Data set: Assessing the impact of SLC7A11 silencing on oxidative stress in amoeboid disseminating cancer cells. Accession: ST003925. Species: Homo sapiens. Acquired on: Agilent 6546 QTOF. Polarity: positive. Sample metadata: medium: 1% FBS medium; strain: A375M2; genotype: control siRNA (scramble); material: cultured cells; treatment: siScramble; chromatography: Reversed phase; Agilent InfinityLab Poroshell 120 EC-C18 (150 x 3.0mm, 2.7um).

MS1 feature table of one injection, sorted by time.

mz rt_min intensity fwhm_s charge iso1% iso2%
929.851 11.14 6.1e3 7 - - -
1025.838 11.14 5.7e3 9 - - -
1034.453 11.15 7.1e3 17 - - -
1024.747 11.15 6.1e3 5 - - -
1022.338 11.15 5.3e3 9 - - -
977.586 11.17 7.5e3 7 - - -
922.021 11.17 7.1e3 12 3 102 -
1031.729 11.17 6.8e3 12 - - -
1031.669 11.17 5.7e3 7 - - -
1031.900 11.17 5.6e3 9 - - -
977.474 11.17 5.2e3 14 - - -
214.926 11.19 1.4e4 20 - - -
288.179 11.20 1.4e4 4 - - -
978.683 11.20 6.8e3 15 - - -
979.798 11.20 6.7e3 10 - - -
1031.448 11.20 5.3e3 12 - - -
1092.478 11.20 4.4e3 5 - - -
169.096 11.22 9.3e3 4 - - -
983.475 11.22 6.1e3 7 - - -
970.751 11.22 5.4e3 5 - - -
1034.323 11.22 5.4e3 14 - - -
980.057 11.22 5.0e3 6 - - -
928.401 11.24 4.7e3 10 - - -
1034.336 11.25 6.1e3 6 - - -
1034.228 11.25 6.0e3 9 - - -
928.609 11.25 5.6e3 12 - - -
1031.771 11.25 5.1e3 7 - - -
1038.616 11.25 4.5e3 13 - - -
1031.515 11.27 6.7e3 6 - - -
103.955 11.27 4.7e3 11 - - -
984.172 11.29 5.1e3 6 - - -
134.098 11.29 4.9e3 14 - - -
386.130 11.30 9.9e3 4 - - -
353.114 11.30 9.7e3 6 - - -
979.638 11.30 5.9e3 8 - - -
1025.830 11.32 7.1e3 6 - - -
1060.948 11.32 5.1e3 8 - - -
808.743 11.32 4.6e3 17 - - -
360.199 11.34 1.4e4 4 - - -
1064.602 11.34 5.8e3 12 - - -
977.323 11.34 5.6e3 16 - - -
1021.992 11.34 5.2e3 7 - - -
352.124 11.35 8.6e3 4 - - -
1022.168 11.35 6.2e3 15 - - -
1112.993 11.35 4.7e3 6 - - -
284.137 11.37 1.8e4 4 - - -
252.864 11.37 5.9e3 16 - - -
1061.034 11.37 5.4e3 4 - - -
282.891 11.39 9.7e3 16 - - -
218.909 11.39 5.5e3 21 - - -
434.842 11.40 2.0e4 15 - - -
140.949 11.40 1.3e4 36 - - -
242.915 11.40 1.3e4 11 - - -
258.880 11.40 1.2e4 12 - - -
372.869 11.40 1.0e4 19 - - -
304.885 11.40 1.0e4 17 - - -
376.891 11.40 8.3e3 33 - - -
102.942 11.40 7.9e3 29 - - -
632.784 11.40 7.8e3 32 - - -
394.850 11.40 7.6e3 17 - - -
247.103 11.40 6.2e3 4 - - -
670.733 11.40 5.1e3 10 - - -
472.790 11.40 4.9e3 9 - - -
566.842 11.42 1.9e4 11 - - -
450.808 11.42 1.1e4 14 - - -
610.804 11.42 9.9e3 89 - - -
588.822 11.42 9.7e3 125 - - -
264.897 11.42 8.7e3 14 - - -
136.930 11.42 8.6e3 31 - - -
440.858 11.42 7.8e3 30 - - -
648.750 11.42 7.4e3 20 - - -
410.816 11.42 7.2e3 17 - - -
462.840 11.42 6.3e3 13 - - -
414.841 11.42 5.9e3 5 - - -
375.039 11.42 5.4e3 6 - - -
374.902 11.44 1.4e4 28 - - -
604.788 11.44 9.4e3 26 - - -
626.768 11.44 9.3e3 12 - - -
418.876 11.44 7.5e3 37 - - -
352.933 11.44 7.0e3 13 - - -
846.697 11.44 6.8e3 4 - - -
478.805 11.44 6.5e3 8 - - -
654.765 11.44 6.2e3 8 - - -
780.750 11.44 5.6e3 9 - - -
676.749 11.44 5.1e3 7 - - -
320.850 11.44 4.9e3 11 - - -
616.818 11.44 4.6e3 6 - - -
100.963 11.44 4.5e3 12 - - -
824.711 11.44 4.4e3 10 - - -
456.824 11.45 1.4e4 17 - - -
396.888 11.45 6.3e3 19 - - -
326.867 11.45 5.9e3 16 - - -
229.139 11.45 5.3e3 9 - - -
224.905 11.45 5.0e3 8 - - -
416.833 11.45 4.5e3 8 - - -
118.946 11.47 6.1e3 22 - - -
802.727 11.47 4.7e3 9 - - -
278.904 11.47 4.4e3 8 - - -
155.080 11.49 1.9e4 6 - - -
235.073 11.49 1.9e4 6 - - -
741.214 11.49 1.8e4 5 - - -
574.029 11.49 1.2e4 6 - - -
218.046 11.49 1.2e4 6 - - -
218.888 11.49 9.8e3 39 - - -
749.992 11.49 6.2e3 4 - - -
445.361 11.50 1.9e4 5 - - -
169.096 11.50 1.2e4 5 - - -
249.156 11.50 5.9e3 29 - - -
293.134 11.50 4.8e3 10 - - -
240.148 11.54 1.9e4 5 - - -
130.064 11.55 1.3e4 6 - - -
132.080 11.55 1.2e4 4 - - -
146.059 11.55 8.8e3 4 - - -
158.083 11.55 8.3e3 4 - - -
144.080 11.55 6.4e3 4 - - -
313.114 11.57 1.7e4 5 - - -
337.123 11.57 1.4e4 6 - - -
103.053 11.57 9.9e3 5 - - -
1050.630 11.64 6.5e3 11 - - -
180.064 11.65 8.2e3 5 - - -
1066.615 11.65 6.8e3 11 - - -
922.013 11.67 7.7e3 11 - - -
992.557 11.70 5.4e3 12 - - -
986.485 11.72 1.0e4 8 - - -
1071.449 11.72 7.0e3 12 2 82 -
1168.851 11.72 6.9e3 6 - - -
1073.280 11.72 6.7e3 7 - - -
1073.368 11.72 6.5e3 5 - - -
990.572 11.72 6.4e3 6 - - -
345.186 11.74 1.1e4 7 - - -
990.704 11.74 5.5e3 7 - - -
218.888 11.75 6.2e3 6 - - -
339.204 11.77 1.5e4 4 - - -
396.895 11.77 5.5e3 7 - - -
1006.674 11.79 6.2e3 10 - - -
364.171 11.80 8.8e3 4 - - -
117.930 11.82 6.5e3 5 - - -
239.087 11.84 1.2e4 4 - - -
134.070 11.85 1.6e4 5 - - -
443.185 11.85 8.1e3 5 - - -
1121.941 11.89 1.1e4 8 - - -
1050.563 11.89 9.4e3 8 - - -
1052.114 11.89 9.1e3 9 - - -
989.761 11.89 8.7e3 14 - - -
1204.626 11.89 8.0e3 7 2 99 -
1051.980 11.89 7.2e3 8 - - -
988.937 11.89 6.9e3 5 - - -
1050.515 11.89 5.2e3 7 - - -
1200.278 11.90 1.9e4 7 - - -
1121.722 11.90 1.8e4 7 - - -
1120.322 11.90 1.8e4 7 - - -
1051.739 11.90 1.8e4 6 - - -
1200.203 11.90 1.7e4 6 - - -
1120.193 11.90 1.7e4 6 3 114 -
1201.778 11.90 1.6e4 6 - - -
1201.984 11.90 1.6e4 7 - - -
1050.304 11.90 1.6e4 7 - - -
1200.417 11.90 1.6e4 7 - - -
1053.052 11.90 1.5e4 6 - - -
1200.129 11.90 1.4e4 6 2 74 -
1050.550 11.90 1.4e4 5 - - -
1051.866 11.90 1.4e4 8 1 75 -
1050.241 11.90 1.4e4 8 - - -
1122.058 11.90 1.4e4 6 1 80 -
1292.528 11.90 1.4e4 8 - - -
1050.486 11.90 1.3e4 8 1 62 -
1120.541 11.90 1.3e4 5 - - -
1120.052 11.90 1.3e4 7 3 138 -
1203.416 11.90 1.2e4 11 - - -
1052.988 11.90 1.2e4 5 - - -
1051.678 11.90 1.2e4 6 2 68 -
1204.912 11.90 1.2e4 5 - - -
1292.370 11.90 1.1e4 5 - - -
1201.630 11.90 1.1e4 7 2 102 -
1053.123 11.90 1.1e4 6 - - -
1120.659 11.90 1.1e4 7 - - -
1124.522 11.90 1.1e4 7 - - -
1202.279 11.90 1.0e4 6 1 102 -
1051.996 11.90 1.0e4 4 - - -
1124.719 11.90 1.0e4 6 - - -
1053.303 11.90 1.0e4 8 1 86 -
1121.872 11.90 1.0e4 8 - - -
1053.240 11.90 1.0e4 6 - - -
1120.608 11.90 9.8e3 6 - - -
1294.522 11.90 9.7e3 13 - - -
1204.771 11.90 9.6e3 5 - - -
1294.219 11.90 9.5e3 7 - - -
1295.893 11.90 9.4e3 5 - - -
1124.786 11.90 9.2e3 8 - - -
1052.052 11.90 9.1e3 10 - - -
991.112 11.90 9.0e3 8 - - -
1124.255 11.90 8.6e3 6 3 115 -
1294.057 11.90 8.5e3 5 - - -
1203.060 11.90 8.4e3 7 2 148 -
1200.705 11.90 8.3e3 6 - - -
1296.065 11.90 8.2e3 5 - - -
1126.244 11.90 8.2e3 9 - - -
1136.117 11.90 7.4e3 6 - - -
1123.582 11.90 7.3e3 5 - - -
991.230 11.90 6.7e3 7 - - -
1064.113 11.90 6.6e3 9 - - -
1124.977 11.90 6.2e3 11 - - -
1137.579 11.90 6.0e3 7 - - -
1295.761 11.90 6.0e3 6 - - -
1120.257 11.92 2.0e4 6 - - -
1121.922 11.92 1.9e4 7 - - -
1201.916 11.92 1.6e4 6 - - -
1120.121 11.92 1.6e4 9 3 152 -
1201.845 11.92 1.6e4 8 - - -
1200.349 11.92 1.5e4 7 - - -
1121.654 11.92 1.5e4 6 - - -
1123.385 11.92 1.5e4 7 - - -
1050.498 11.92 1.5e4 7 1 57 -
1050.618 11.92 1.4e4 9 1 66 -
1120.591 11.92 1.4e4 8 1 97 -
1053.178 11.92 1.4e4 6 1 66 -
1203.490 11.92 1.3e4 5 - - -
1051.809 11.92 1.3e4 7 1 65 -
1203.345 11.92 1.3e4 6 - - -
1123.122 11.92 1.3e4 8 - - -
1294.443 11.92 1.3e4 4 - - -
1050.176 11.92 1.3e4 7 2 116 -
1200.059 11.92 1.2e4 7 2 142 -
989.933 11.92 1.2e4 9 - - -
1051.931 11.92 1.2e4 6 1 90 -
1121.528 11.92 1.2e4 9 3 165 -
1294.295 11.92 1.2e4 6 - - -
1203.197 11.92 1.2e4 9 - - -
1201.698 11.92 1.1e4 9 2 76 -
1292.597 11.92 1.1e4 5 - - -
1122.988 11.92 1.1e4 8 3 118 -
1294.368 11.92 1.1e4 6 - - -
1124.653 11.92 1.1e4 5 - - -
1201.559 11.92 1.1e4 9 2 120 -
1123.457 11.92 1.1e4 6 1 75 -
989.875 11.92 1.1e4 6 - - -
1214.483 11.92 1.0e4 4 - - -
1203.125 11.92 1.0e4 6 - - -
1199.988 11.92 9.9e3 7 2 162 -
1294.137 11.92 9.9e3 11 - - -
1054.550 11.92 9.6e3 6 - - -
991.284 11.92 9.3e3 4 - - -
989.989 11.92 9.2e3 7 - - -
1204.979 11.92 8.6e3 4 - - -
988.872 11.92 8.5e3 5 - - -
1053.366 11.92 8.2e3 6 1 91 -
1054.486 11.92 8.2e3 5 - - -
1295.914 11.92 8.1e3 8 - - -
1055.798 11.92 8.1e3 5 - - -
1121.454 11.92 8.0e3 6 3 277 -
1292.838 11.92 7.8e3 7 - - -
988.587 11.92 7.4e3 9 - - -
991.348 11.92 7.0e3 7 - - -
1206.488 11.92 6.7e3 5 - - -
1137.716 11.92 6.6e3 4 - - -
1050.429 11.94 1.7e4 7 1 62 -
1123.318 11.94 1.5e4 9 - - -
1050.366 11.94 1.5e4 7 - - -
1201.762 11.94 1.2e4 7 - - -
988.641 11.94 1.1e4 8 - - -
1120.634 11.94 1.0e4 8 - - -
989.813 11.94 9.8e3 5 - - -
1054.427 11.94 9.8e3 6 - - -
1292.447 11.94 9.7e3 10 - - -
988.528 11.94 9.7e3 5 - - -
1122.845 11.94 9.3e3 5 3 150 -
1292.756 11.94 8.9e3 7 - - -
1200.776 11.94 8.0e3 9 - - -
1064.173 11.94 8.0e3 7 - - -
1054.610 11.94 6.5e3 5 1 106 -
1294.605 11.94 5.6e3 7 - - -
335.208 11.95 1.3e4 4 - - -
1120.344 11.95 7.8e3 8 - - -
345.185 11.95 7.4e3 7 - - -
279.117 12.00 9.2e3 10 - - -
443.185 12.02 6.3e3 8 - - -
456.823 12.04 5.3e3 7 - - -
372.149 12.05 1.8e4 5 - - -
246.932 12.05 4.9e3 12 - - -
196.915 12.09 6.9e3 13 - - -
331.206 12.19 2.2e4 11 - - -
202.922 12.20 5.4e3 14 - - -
1104.527 12.24 7.4e3 13 - - -
868.349 12.24 6.2e3 6 - - -
1012.403 12.25 8.3e3 12 - - -
934.913 12.25 7.5e3 10 - - -
610.801 12.25 5.6e3 18 - - -
934.753 12.27 7.4e3 10 - - -
1071.711 12.27 7.3e3 6 - - -
908.679 12.27 6.5e3 7 - - -
908.527 12.27 6.5e3 4 - - -
1215.084 12.27 6.5e3 7 - - -
982.327 12.29 1.3e4 6 - - -
1082.806 12.29 1.3e4 7 - - -
982.231 12.29 1.2e4 4 2 66 -
982.070 12.29 1.1e4 5 3 108 -
906.913 12.29 1.1e4 6 - - -
906.984 12.29 1.1e4 8 - - -
1071.623 12.29 1.0e4 8 - - -
906.830 12.29 1.0e4 9 - - -
318.224 12.29 9.2e3 4 - - -
1071.443 12.29 8.1e3 7 - - -
916.224 12.29 7.7e3 6 - - -
1104.717 12.29 7.6e3 10 - - -
934.767 12.29 7.6e3 8 - - -
938.064 12.29 7.3e3 6 - - -
1106.528 12.29 7.1e3 8 - - -
852.780 12.29 7.0e3 7 - - -
1012.662 12.29 6.3e3 8 - - -
1016.483 12.29 6.2e3 6 - - -
916.376 12.30 1.6e4 7 - - -
992.655 12.30 1.4e4 9 - - -
992.740 12.30 1.4e4 11 - - -
906.841 12.30 1.1e4 6 - - -
916.763 12.30 1.0e4 4 - - -
1083.078 12.30 1.0e4 11 - - -
906.756 12.30 1.0e4 6 - - -
916.683 12.30 1.0e4 7 - - -
982.485 12.30 8.6e3 6 - - -
906.685 12.30 8.5e3 5 - - -
852.708 12.30 8.1e3 10 - - -
918.135 12.30 7.8e3 7 - - -
1071.347 12.30 7.4e3 7 - - -
916.838 12.30 7.4e3 7 - - -
994.644 12.30 7.4e3 8 - - -
918.224 12.30 6.9e3 8 - - -
1084.890 12.30 6.9e3 6 - - -
842.133 12.30 6.8e3 5 - - -
934.675 12.30 6.7e3 13 - - -
918.299 12.30 6.7e3 7 - - -
1014.395 12.30 6.4e3 6 - - -
1073.524 12.30 6.1e3 5 - - -
1002.146 12.30 5.5e3 6 - - -
934.691 12.30 5.5e3 8 - - -
588.820 12.30 5.4e3 23 - - -
916.530 12.32 1.7e4 7 - - -
992.572 12.32 1.6e4 8 3 105 -
916.604 12.32 1.5e4 10 - - -
1082.889 12.32 1.5e4 7 - - -
916.300 12.32 1.3e4 7 - - -
916.452 12.32 1.2e4 8 - - -
992.989 12.32 1.2e4 9 - - -
851.207 12.32 1.2e4 4 - - -
342.344 12.32 1.1e4 5 - - -
993.071 12.32 1.0e4 6 - - -
982.316 12.32 9.6e3 8 - - -
992.487 12.32 9.4e3 9 3 151 -
994.485 12.32 9.0e3 5 3 93 -
850.917 12.32 9.0e3 5 - - -
1083.165 12.32 8.7e3 4 - - -
850.989 12.32 8.3e3 9 - - -
934.609 12.32 7.9e3 16 - - -
1178.479 12.32 7.7e3 4 - - -
918.150 12.32 7.6e3 6 - - -
906.608 12.32 7.0e3 8 - - -
1084.988 12.32 7.0e3 6 - - -
1012.738 12.32 7.0e3 15 - - -
1073.357 12.32 6.7e3 8 - - -
938.285 12.32 6.6e3 12 - - -
906.995 12.32 6.4e3 5 - - -
1083.267 12.32 6.2e3 5 - - -
1012.826 12.32 6.2e3 12 - - -
1016.319 12.32 5.8e3 7 - - -
1191.391 12.32 5.6e3 7 - - -
377.214 12.34 2.2e4 6 - - -
851.138 12.34 1.3e4 5 - - -
994.573 12.34 1.1e4 7 - - -
1082.900 12.34 1.1e4 9 - - -
992.916 12.34 9.7e3 7 - - -
994.735 12.34 8.9e3 5 - - -
1082.716 12.34 8.7e3 6 - - -
851.064 12.34 8.3e3 6 - - -
982.655 12.34 7.7e3 8 - - -
1191.188 12.34 7.4e3 6 - - -
916.145 12.34 7.2e3 6 - - -
934.994 12.34 6.8e3 9 - - -
1024.899 12.34 5.5e3 8 - - -
1082.984 12.35 1.0e4 6 - - -
1104.620 12.35 7.6e3 9 - - -
1082.622 12.37 7.5e3 9 - - -
321.128 12.37 6.8e3 4 - - -
926.066 12.37 6.2e3 4 - - -
460.286 12.39 2.0e4 5 - - -
482.267 12.39 1.6e4 5 - - -
1143.036 12.40 8.3e3 14 3 131 -
1138.253 12.42 2.0e4 14 - - -
931.766 12.42 1.6e4 9 - - -
931.576 12.42 1.3e4 16 - - -
1042.427 12.42 1.1e4 16 - - -
1278.661 12.42 1.1e4 12 - - -
1039.826 12.42 1.0e4 19 - - -
1304.776 12.42 9.9e3 15 - - -
1155.929 12.42 9.6e3 22 - - -
1138.938 12.42 9.4e3 7 - - -
1043.927 12.42 9.1e3 11 - - -
1043.824 12.42 9.1e3 18 2 122 -
929.301 12.42 8.6e3 12 1 70 -
1280.285 12.42 8.5e3 13 2 148 -
1027.122 12.42 7.7e3 8 - - -
1136.720 12.42 7.3e3 18 - - -
